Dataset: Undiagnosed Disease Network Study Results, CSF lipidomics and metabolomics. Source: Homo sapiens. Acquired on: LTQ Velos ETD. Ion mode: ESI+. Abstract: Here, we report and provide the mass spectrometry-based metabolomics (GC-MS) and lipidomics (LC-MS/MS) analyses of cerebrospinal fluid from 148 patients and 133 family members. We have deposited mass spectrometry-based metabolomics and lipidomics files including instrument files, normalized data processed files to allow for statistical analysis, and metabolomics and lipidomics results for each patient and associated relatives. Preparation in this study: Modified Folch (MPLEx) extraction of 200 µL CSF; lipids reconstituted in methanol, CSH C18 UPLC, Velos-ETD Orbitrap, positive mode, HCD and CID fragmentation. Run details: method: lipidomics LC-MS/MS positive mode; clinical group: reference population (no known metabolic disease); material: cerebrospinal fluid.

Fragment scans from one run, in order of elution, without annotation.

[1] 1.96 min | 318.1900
-----
95.0789 92
97.0460 117
99.0117 239
101.0658 48
109.0409 113
113.0808 65
115.1014 73
125.1621 42
127.1560 56
155.0044 54
157.1272 316
165.0261 46
169.1417 158
183.1316 44
243.0124 120
283.1031 156
300.0728 144
301.1472 999
-----

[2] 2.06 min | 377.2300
-----
95.0804 55
108.9603 50
123.0953 62
157.0925 66
169.2191 51
213.0500 67
221.1557 53
228.9810 54
235.2199 59
261.1922 92
263.1333 60
289.1109 138
293.0250 61
295.0546 64
300.2928 68
305.1505 55
317.0276 369
319.1049 233
323.2989 61
331.2119 158
333.1005 184
337.0511 52
341.2361 206
342.2090 193
349.2311 73
359.1659 999
360.1684 322
368.8163 80
-----

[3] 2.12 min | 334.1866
-----
97.0718 333
99.1110 184
101.1120 246
109.0971 318
111.1089 148
113.0352 160
123.1276 117
131.1251 107
139.0610 98
141.1047 123
149.0992 162
153.0679 63
155.1934 53
157.1759 158
167.0226 277
169.0680 276
171.1697 266
181.1807 78
183.0200 49
204.1416 88
227.1055 65
229.2006 55
257.2055 105
271.2614 77
274.2207 72
299.1277 118
316.1821 261
317.1290 999
-----

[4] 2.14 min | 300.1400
-----
168.0889 62
237.2714 45
240.1592 89
254.2122 86
255.2211 60
258.8669 82
265.1783 64
282.1449 407
283.1314 999
-----

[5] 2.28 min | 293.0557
-----
197.0435 403
215.0539 999
242.9944 140
260.9879 999
275.0487 585
-----

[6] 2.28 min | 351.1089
-----
155.0810 50
159.1851 52
162.0440 89
164.2130 92
171.1451 265
179.0671 75
192.0781 64
210.1266 641
211.1788 567
219.2277 41
236.9942 55
273.1766 47
291.1561 87
293.0968 266
303.3109 166
304.3329 196
305.2395 225
306.8148 42
308.2809 73
313.2948 42
314.9680 50
319.1416 75
323.2650 57
331.2797 281
332.3613 627
333.2184 999
334.2066 208
345.2608 48
-----

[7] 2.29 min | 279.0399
-----
183.0283 447
195.1595 59
197.0328 518
201.0235 664
215.0274 877
228.9701 160
236.2156 76
242.9532 182
246.9588 553
261.0009 999
-----

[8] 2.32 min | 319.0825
-----
134.0924 140
135.0673 99
136.9990 134
157.1156 89
162.1822 86
170.1502 113
199.2081 571
201.1339 230
208.0684 118
209.0451 216
218.2629 162
221.2279 472
254.1767 90
259.1541 502
261.1191 111
265.2189 285
265.9030 137
271.1323 462
272.1835 231
275.0160 230
276.3022 126
279.1215 87
287.1878 167
296.8021 92
299.2211 234
300.1758 862
301.2351 999
302.1162 219
-----

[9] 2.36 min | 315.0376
-----
136.1152 123
187.1790 53
255.1852 54
269.2190 79
280.2378 61
282.9935 999
287.2004 154
296.1804 177
297.1904 555
298.2265 244
-----

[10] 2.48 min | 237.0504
-----
87.1113 45
119.0004 251
141.1034 64
205.0172 999
219.2325 225
-----

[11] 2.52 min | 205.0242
-----
86.9759 56
97.0211 64
139.0031 49
149.0610 152
159.1210 187
172.1068 999
173.1350 188
188.0793 306
-----

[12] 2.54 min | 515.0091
-----
104.9924 341
186.9958 999
268.9992 464
-----

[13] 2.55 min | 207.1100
-----
95.0974 10
111.0697 18
129.0965 11
133.1473 54
135.1642 40
143.1138 25
147.0684 30
149.0735 18
150.9606 8
161.1322 39
164.1947 27
165.1690 22
175.1578 8
179.1069 32
188.0818 18
189.1237 179
190.0914 22
207.1093 999
-----

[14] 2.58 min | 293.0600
-----
128.9172 234
197.0243 412
215.0306 999
242.9862 133
260.9874 981
274.9842 574
-----

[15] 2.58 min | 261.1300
-----
117.0101 10
165.0315 32
165.0638 12
183.0421 168
225.0964 39
229.0031 153
261.1312 999
-----

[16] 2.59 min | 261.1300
-----
165.0739 43
183.0354 999
225.1454 51
228.9468 973
-----

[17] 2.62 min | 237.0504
-----
119.0463 167
123.0579 43
163.1487 198
177.1409 55
191.1862 55
194.1552 49
205.0002 999
218.0948 48
219.0029 216
-----

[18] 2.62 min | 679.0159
-----
104.9923 114
186.9959 478
268.9992 999
-----

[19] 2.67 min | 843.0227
-----
514.9398 161
596.9046 55
678.0612 88
678.9946 999
760.9301 412
-----

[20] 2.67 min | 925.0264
-----
596.9963 90
678.9406 76
760.4191 192
761.0510 999
842.3156 126
843.0309 905
-----

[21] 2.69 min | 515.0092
-----
104.9924 327
186.9960 999
268.9994 462
-----

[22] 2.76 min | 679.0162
-----
104.9922 107
186.9958 475
268.9991 999
-----

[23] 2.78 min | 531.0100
-----
104.9923 198
144.9850 139
186.9957 353
202.9695 61
203.1743 137
226.9883 999
241.0038 183
268.9991 328
284.9740 47
285.1775 113
-----

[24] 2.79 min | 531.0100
-----
268.9922 58
367.1287 309
448.9863 230
472.3318 95
472.9922 999
486.3085 58
487.0117 659
-----

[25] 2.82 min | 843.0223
-----
514.9694 120
596.9166 46
678.9093 999
760.3184 60
760.9691 413
-----

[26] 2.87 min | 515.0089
-----
104.9923 351
128.9539 82
186.9958 999
268.9990 491
-----

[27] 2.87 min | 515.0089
-----
268.9911 52
311.1766 42
350.9679 89
385.2056 64
432.9462 999
497.2882 107
498.3262 51
-----

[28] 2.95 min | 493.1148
-----
237.1832 189
307.2443 167
363.1248 154
379.3229 231
391.2047 151
393.1284 207
405.3301 197
406.8521 186
409.0078 180
411.1198 480
419.1897 195
431.2661 171
432.4682 245
433.3357 754
434.1628 181
435.1512 525
436.0182 178
437.2361 153
449.1450 485
457.3827 192
461.2296 323
474.3274 394
475.2494 999
476.2763 189
483.9593 261
484.9260 271
486.8714 284
487.7642 256
-----

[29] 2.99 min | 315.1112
-----
118.9872 316
187.1124 858
219.0392 367
220.9261 203
233.0925 173
252.7639 185
255.1126 367
255.1570 312
263.2450 185
283.0107 999
283.1082 219
-----

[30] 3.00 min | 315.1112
-----
139.0819 91
153.0779 65
155.0571 93
169.1278 165
173.0254 57
183.0951 70
187.1446 604
198.9874 91
200.0771 83
209.1820 121
211.2238 57
213.0810 107
217.2045 124
226.1841 130
227.1941 128
232.9693 133
244.1620 78
245.1250 60
255.1410 595
257.2755 103
259.2852 59
270.1701 63
271.1228 111
279.2203 179
283.1335 594
285.0967 111
287.2517 173
297.2448 999
-----

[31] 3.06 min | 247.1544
-----
111.0633 78
113.1513 881
124.0805 121
131.0148 583
133.0934 50
151.1802 61
173.0872 94
175.1757 98
177.2142 78
187.0697 161
188.1243 89
189.1267 546
191.2288 78
201.0829 159
203.2430 56
204.0425 76
205.1779 189
211.1602 288
215.1736 175
219.1482 275
220.0949 109
229.0873 999
230.2397 218
-----

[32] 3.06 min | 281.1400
-----
148.0597 128
188.0903 62
189.0966 72
205.1056 189
206.1119 202
219.1073 68
220.1166 478
221.1228 999
248.1114 61
249.1178 107
281.1367 521
-----

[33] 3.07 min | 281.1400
-----
89.0446 59
142.1277 55
148.0366 120
160.1545 79
193.0987 43
205.0675 188
206.0877 193
207.1286 40
220.1706 88
221.1322 269
223.1617 56
235.1295 112
237.1176 49
245.1860 90
248.1162 603
249.0945 999
263.1095 643
264.0619 47
-----

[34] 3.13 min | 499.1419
-----
189.0317 168
198.9928 141
213.0086 180
245.0945 225
331.0869 48
387.0170 299
443.0799 999
499.1424 113
-----

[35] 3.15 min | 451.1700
-----
165.0316 148
175.0158 54
231.0788 68
313.1208 47
321.0299 65
331.1313 999
339.0403 134
369.1834 77
377.0926 441
387.1943 558
395.1028 899
433.1548 519
451.1633 383
-----

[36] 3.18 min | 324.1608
-----
208.1277 54
217.1028 40
231.1072 56
232.1138 88
233.1227 41
259.1022 85
260.1084 209
263.1335 198
291.1287 774
292.1347 110
294.1503 119
324.1610 999
-----

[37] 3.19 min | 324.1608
-----
263.1858 98
291.1299 999
292.2225 91
294.1180 114
306.1911 94
-----

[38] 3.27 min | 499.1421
-----
189.0315 235
198.9926 185
213.0083 51
245.0943 313
387.0166 312
443.0793 999
499.1416 88
-----

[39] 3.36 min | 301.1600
-----
123.1557 53
139.1482 48
143.0592 70
145.1618 95
165.0476 63
169.1524 67
173.1692 51
195.1125 48
197.1010 60
199.1680 71
213.0947 142
219.0887 51
223.0875 56
231.1226 114
240.2371 230
241.1681 433
242.2434 79
243.1883 88
245.1397 135
255.2228 214
257.3045 51
259.2375 224
265.1550 79
269.1696 295
271.2740 47
273.1697 208
283.2092 999
284.2354 327
-----

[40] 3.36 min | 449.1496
-----
260.9930 190
269.1309 43
337.0244 586
393.0870 999
449.1472 210
-----

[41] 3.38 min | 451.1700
-----
165.0315 151
175.0157 55
231.0786 76
275.0685 40
313.1206 51
321.0296 62
331.1312 999
339.0399 134
369.1833 80
377.0924 418
387.1941 537
395.1026 904
433.1546 500
-----

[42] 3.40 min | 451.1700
-----
387.1960 487
395.1168 999
433.1652 454
-----

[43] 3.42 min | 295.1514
-----
123.1459 57
162.0738 899
235.1342 90
237.1206 74
249.2601 76
253.2697 49
259.2864 96
263.2469 74
267.2699 45
277.1927 999
-----

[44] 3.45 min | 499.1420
-----
189.0316 254
198.9928 210
245.0945 345
387.0170 321
443.0798 999
499.1422 84
-----

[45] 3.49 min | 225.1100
-----
55.0418 610
79.0441 46
81.0717 891
99.0635 267
107.1127 77
109.0938 129
111.1003 54
123.1269 88
125.1136 97
135.1285 40
153.0927 999
165.0780 167
167.1510 64
179.2197 124
183.1812 75
189.1922 114
193.1029 106
197.1114 65
207.1157 682
-----

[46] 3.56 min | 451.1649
-----
387.1750 528
395.0615 999
433.1151 453
-----

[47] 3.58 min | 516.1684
-----
401.1783 42
454.3631 52
456.0742 90
457.1066 51
458.1834 88
463.4268 120
473.2672 90
476.3784 58
480.2469 58
481.2216 91
498.1794 237
499.1275 999
507.9798 77
510.7363 171
-----

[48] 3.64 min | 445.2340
-----
139.1053 42
237.1013 65
255.1848 74
271.2375 243
295.2946 69
307.2414 45
313.0469 105
314.9646 49
317.1553 44
325.0727 50
355.1917 80
357.0697 69
362.9897 80
367.1119 53
369.2729 45
371.1694 99
383.1209 65
385.0255 318
387.2567 158
388.9977 120
399.2069 97
401.0907 76
403.1988 42
409.3674 93
427.2598 515
428.2699 999
429.0688 316
436.9119 159
-----

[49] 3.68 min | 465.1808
-----
387.2013 641
409.1081 537
433.1641 999
-----

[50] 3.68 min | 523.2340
-----
91.0421 334
105.0222 308
133.0869 999
234.0878 417
271.3381 322
348.4299 371
387.1951 596
433.1532 774
450.1096 813
465.1821 553
470.6614 368
500.5413 394
-----

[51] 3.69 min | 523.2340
-----
337.2533 41
393.2043 63
435.2883 66
458.8007 282
463.1873 375
465.1727 999
467.1910 49
479.2255 54
487.3313 110
491.3882 43
505.2475 292
506.2297 209
514.2038 63
515.0023 46
-----
